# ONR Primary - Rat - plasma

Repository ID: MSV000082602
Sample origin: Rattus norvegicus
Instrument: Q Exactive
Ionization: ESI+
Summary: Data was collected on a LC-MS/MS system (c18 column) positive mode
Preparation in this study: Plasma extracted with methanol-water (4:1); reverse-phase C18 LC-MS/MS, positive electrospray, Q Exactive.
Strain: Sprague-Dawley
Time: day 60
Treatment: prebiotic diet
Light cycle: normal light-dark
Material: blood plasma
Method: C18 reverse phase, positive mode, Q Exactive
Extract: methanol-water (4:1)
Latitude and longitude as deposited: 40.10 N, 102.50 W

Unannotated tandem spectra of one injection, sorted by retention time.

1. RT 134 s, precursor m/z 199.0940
74.097 (100), 100.076 (33), 126.042 (6), 140.951 (5), 199.093 (35)

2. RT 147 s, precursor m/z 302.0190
57.034 (2), 70.065 (25), 71.930 (3), 72.937 (13), 81.870 (3), 90.948 (11), 97.076 (4), 99.948 (6), 112.099 (100), 115.979 (4), 116.951 (5), 132.946 (3), 140.013 (3), 157.006 (4), 243.005 (5), 302.020 (5)

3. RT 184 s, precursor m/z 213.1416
55.085 (4), 78.016 (5), 88.076 (25), 90.903 (11), 129.048 (21), 131.930 (35), 141.001 (5), 145.043 (30), 148.051 (5), 149.940 (100), 158.026 (5), 173.001 (6), 184.960 (5), 195.132 (7), 213.142 (68)

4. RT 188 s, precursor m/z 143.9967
60.958 (3), 78.997 (5), 84.960 (100), 97.008 (23), 102.013 (3), 102.970 (24), 120.023 (68), 120.965 (2), 120.981 (12), 121.966 (6), 122.019 (91)

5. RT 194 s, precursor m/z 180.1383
56.965 (100), 72.937 (4), 74.976 (3), 84.926 (2), 93.069 (2), 97.991 (42), 113.964 (5), 116.002 (53), 116.972 (48), 121.101 (3), 131.974 (2), 134.012 (36), 139.988 (11), 148.962 (9), 154.029 (2), 155.975 (3), 156.970 (9), 180.138 (68)

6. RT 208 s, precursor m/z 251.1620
69.892 (5), 117.079 (4), 226.008 (4), 229.074 (16), 251.161 (100)

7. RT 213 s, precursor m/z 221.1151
68.092 (6), 90.977 (6), 156.970 (33), 182.848 (6), 221.115 (100)

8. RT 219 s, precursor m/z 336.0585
62.932 (17), 127.053 (18), 134.097 (16), 226.126 (19), 336.064 (100)

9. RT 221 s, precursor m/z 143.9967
56.965 (2), 60.958 (3), 78.997 (2), 79.018 (5), 84.960 (84), 97.008 (24), 102.970 (21), 120.024 (52), 120.981 (9), 121.966 (11), 122.019 (100)

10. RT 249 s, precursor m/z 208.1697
84.960 (100), 102.970 (21), 120.981 (8), 125.986 (10), 143.997 (30), 149.060 (10), 162.007 (3), 208.169 (62)

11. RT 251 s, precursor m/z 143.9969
56.965 (3), 60.958 (6), 70.013 (5), 78.997 (3), 79.018 (32), 84.960 (70), 88.023 (27), 97.008 (21), 102.013 (2), 102.970 (19), 120.024 (47), 120.965 (3), 120.981 (7), 121.966 (13), 122.019 (100)

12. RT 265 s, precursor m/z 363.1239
239.163 (6), 283.130 (13), 318.034 (8), 332.224 (9), 363.124 (100)

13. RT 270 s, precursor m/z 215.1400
73.012 (6), 84.960 (9), 92.900 (8), 94.069 (6), 133.927 (30), 149.940 (11), 150.942 (9), 151.937 (100), 169.947 (9), 176.146 (8), 215.144 (13)

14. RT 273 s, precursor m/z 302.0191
55.935 (3), 70.065 (19), 71.929 (7), 72.937 (3), 84.960 (3), 90.948 (7), 99.092 (4), 99.948 (5), 106.145 (3), 112.099 (100), 116.951 (7), 132.946 (4), 156.090 (5), 159.969 (3), 261.910 (4), 283.130 (14), 284.134 (6), 302.020 (16)

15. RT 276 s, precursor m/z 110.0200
67.055 (7), 72.937 (3), 77.999 (5), 81.070 (3), 87.004 (100), 90.948 (3), 96.009 (16)

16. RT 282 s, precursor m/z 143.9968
56.965 (2), 60.958 (9), 62.929 (15), 79.018 (14), 84.960 (67), 88.023 (7), 97.008 (22), 102.970 (14), 103.955 (8), 120.024 (36), 120.965 (6), 120.981 (9), 121.966 (71), 122.019 (100)

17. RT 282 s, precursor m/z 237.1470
93.069 (2), 95.086 (4), 107.085 (2), 109.065 (2), 109.101 (4), 119.086 (3), 135.080 (16), 135.115 (2), 178.123 (100), 181.086 (19), 187.939 (2), 195.138 (9), 219.172 (2), 219.210 (2), 219.931 (2), 237.147 (38)

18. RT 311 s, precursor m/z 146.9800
64.927 (20), 91.055 (3), 102.990 (3), 105.070 (3), 105.954 (4), 112.141 (2), 119.085 (4), 122.019 (5), 123.023 (3), 123.964 (100), 124.015 (22), 130.029 (3), 146.980 (3)

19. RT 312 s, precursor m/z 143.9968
56.965 (3), 60.958 (10), 62.930 (17), 79.018 (27), 84.960 (63), 88.023 (15), 97.008 (19), 98.096 (2), 102.970 (17), 103.956 (8), 120.024 (28), 120.965 (12), 120.981 (6), 121.966 (96), 122.019 (100), 134.013 (2)

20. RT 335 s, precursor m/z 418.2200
119.086 (100), 120.089 (66), 121.092 (17)

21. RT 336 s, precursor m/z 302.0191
70.065 (23), 71.929 (8), 72.937 (12), 84.960 (10), 90.948 (19), 97.076 (5), 99.092 (5), 107.950 (4), 112.099 (100), 116.951 (10), 130.967 (4), 159.969 (4), 176.971 (4), 243.007 (6), 255.211 (18), 256.214 (5), 256.882 (4), 302.020 (9)

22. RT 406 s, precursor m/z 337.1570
58.025 (4), 70.958 (4), 72.937 (4), 191.915 (5), 218.868 (8), 271.098 (32), 273.114 (49), 291.125 (100), 309.137 (8), 312.382 (5), 314.140 (9)

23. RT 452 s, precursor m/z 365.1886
70.958 (2), 72.937 (7), 90.948 (4), 263.092 (2), 279.104 (18), 281.120 (31), 283.135 (10), 297.113 (7), 299.130 (26), 301.146 (100), 302.148 (7), 319.157 (81), 320.160 (6), 324.163 (5), 337.168 (10), 342.173 (5)

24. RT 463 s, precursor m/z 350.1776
70.054 (4), 72.937 (7), 143.075 (5), 305.117 (11), 306.683 (5), 307.135 (48), 309.151 (100), 310.154 (7), 316.069 (5), 325.145 (7), 327.161 (99)

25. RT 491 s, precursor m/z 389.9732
66.023 (8), 132.003 (76), 146.019 (51), 149.898 (10), 169.924 (9), 204.940 (15), 207.766 (8), 218.956 (8), 222.952 (12), 273.962 (30), 279.004 (53), 290.895 (10), 291.972 (100), 301.992 (66), 304.980 (12), 321.983 (42), 345.983 (59), 389.973 (35)

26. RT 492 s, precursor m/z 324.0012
80.948 (4), 107.058 (7), 112.930 (15), 158.959 (20), 181.951 (8), 182.995 (4), 196.938 (7), 196.998 (9), 198.954 (24), 212.970 (17), 238.000 (14), 238.083 (4), 239.009 (15), 251.979 (6), 264.988 (100), 265.989 (5), 282.998 (9), 324.000 (19)

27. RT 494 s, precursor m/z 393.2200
72.937 (2), 162.127 (2), 166.801 (2), 307.135 (14), 309.150 (26), 311.165 (18), 325.146 (9), 327.162 (21), 329.177 (100), 330.181 (11), 347.188 (55), 348.194 (3), 352.194 (2)

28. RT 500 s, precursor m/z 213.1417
88.076 (4), 90.903 (11), 129.047 (3), 131.930 (37), 145.043 (5), 148.943 (6), 149.940 (100), 167.951 (6), 172.956 (6), 213.142 (10)

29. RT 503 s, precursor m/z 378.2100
146.974 (4), 333.151 (6), 335.166 (50), 336.173 (5), 337.182 (95), 338.185 (8), 355.193 (100)

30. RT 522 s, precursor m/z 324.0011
63.013 (6), 80.948 (30), 158.959 (8), 181.951 (10), 196.998 (11), 198.954 (26), 210.954 (8), 212.969 (10), 239.008 (9), 243.281 (7), 264.988 (100), 282.998 (10), 324.000 (28)

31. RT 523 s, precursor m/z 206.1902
80.948 (5), 113.964 (10), 114.965 (3), 115.964 (53), 116.053 (3), 116.972 (3), 121.088 (1), 131.974 (4), 132.976 (3), 133.975 (21), 156.990 (3), 165.991 (4), 184.001 (8), 206.190 (100)

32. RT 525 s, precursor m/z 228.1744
211.126 (3), 228.175 (100)

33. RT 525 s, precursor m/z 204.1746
72.937 (7), 90.948 (3), 112.967 (4), 113.964 (80), 130.977 (2), 131.974 (39), 148.112 (3), 154.990 (7), 187.148 (4), 204.175 (100)

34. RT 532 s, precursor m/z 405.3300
51.764 (5), 74.719 (6), 148.210 (6), 202.996 (6), 360.325 (10), 405.334 (100)

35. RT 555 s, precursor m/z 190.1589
90.939 (4), 98.045 (4), 148.051 (4), 149.024 (20), 190.159 (100)

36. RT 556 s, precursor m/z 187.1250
50.002 (2), 63.928 (3), 83.085 (4), 88.022 (29), 111.020 (2), 122.965 (32), 123.165 (2), 145.981 (3), 163.917 (2), 187.122 (100)

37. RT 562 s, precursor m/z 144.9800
62.929 (19), 103.956 (11), 121.966 (100), 144.982 (3)

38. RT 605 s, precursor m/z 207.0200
115.964 (100), 116.972 (4), 133.974 (40), 156.990 (2), 165.991 (4), 174.131 (2), 184.001 (13)

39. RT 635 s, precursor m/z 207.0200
115.964 (100), 116.972 (2), 133.975 (33), 156.991 (5), 165.991 (5), 184.002 (12)

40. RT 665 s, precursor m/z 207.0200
115.964 (100), 116.972 (4), 133.975 (39), 156.991 (5), 165.991 (9), 184.002 (13)

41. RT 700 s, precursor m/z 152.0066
50.073 (3), 78.999 (8), 82.109 (3), 88.004 (100), 89.002 (6), 97.009 (63), 98.007 (6), 100.014 (7), 106.015 (4), 111.020 (15), 115.964 (24), 133.975 (4), 138.980 (7)

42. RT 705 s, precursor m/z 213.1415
55.055 (2), 88.076 (2), 90.903 (10), 90.915 (2), 129.048 (29), 131.027 (3), 131.930 (31), 145.043 (38), 147.022 (3), 149.940 (83), 167.950 (2), 170.191 (2), 172.956 (3), 179.101 (3), 183.784 (2), 195.131 (25), 197.110 (7), 213.142 (100)

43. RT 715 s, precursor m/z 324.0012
107.058 (6), 112.929 (6), 158.959 (11), 181.950 (8), 196.999 (11), 198.953 (22), 212.970 (14), 239.009 (8), 251.980 (9), 264.988 (100), 282.998 (7), 324.002 (27)
